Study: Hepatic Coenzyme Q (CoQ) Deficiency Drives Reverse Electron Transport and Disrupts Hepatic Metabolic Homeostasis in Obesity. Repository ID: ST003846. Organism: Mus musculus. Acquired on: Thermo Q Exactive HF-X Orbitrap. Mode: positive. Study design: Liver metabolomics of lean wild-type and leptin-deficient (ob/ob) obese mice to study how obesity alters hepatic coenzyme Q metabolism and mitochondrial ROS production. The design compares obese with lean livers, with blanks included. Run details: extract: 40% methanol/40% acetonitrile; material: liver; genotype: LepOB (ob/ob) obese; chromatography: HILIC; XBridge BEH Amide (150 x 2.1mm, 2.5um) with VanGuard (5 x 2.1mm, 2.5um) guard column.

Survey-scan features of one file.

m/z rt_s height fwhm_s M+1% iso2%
264.037 957 2.7e4 80 - -
344.114 957 1.6e4 82 - -
325.143 957 1.5e4 73 - -
161.024 958 6.4e4 142 - -
115.955 959 1.8e4 149 - -
125.016 964 1.7e4 160 - -
235.061 965 3.1e4 158 - -
292.127 968 1.7e4 173 - -
119.086 971 3.9e4 180 - -
282.052 971 2.4e4 88 - -
220.991 972 6.7e4 145 - -
259.061 973 3.5e4 174 - -
114.070 973 1.6e4 27 - -
114.114 978 1.8e4 24 - -
240.005 979 4.7e4 148 - -
100.076 981 3.9e4 175 - -
136.022 981 2.7e4 299 - -
240.001 985 1.6e5 147 - -
231.066 985 1.0e5 158 - -
240.998 986 1.1e5 147 - -
341.015 986 2.2e4 144 - -
114.069 988 1.8e4 16 - -
85.052 988 1.7e4 151 - -
89.080 989 4.3e4 281 - -
359.026 992 5.6e4 153 - -
114.069 992 1.6e4 10 - -
252.163 998 1.8e5 11 25 -
254.975 998 6.1e4 155 - -
332.953 999 1.7e4 128 - -
208.991 1000 3.3e4 141 - -
245.079 1000 2.5e4 146 - -
170.926 1006 1.5e4 111 - -
241.105 1007 1.8e4 154 - -
183.063 1009 1.8e4 148 - -
124.059 1014 1.9e4 151 - -
116.002 1016 2.6e4 237 - -
163.112 1016 2.2e4 193 - -
114.070 1016 1.8e4 24 - -
263.056 1017 6.9e4 249 - -
281.921 1019 1.5e4 59 - -
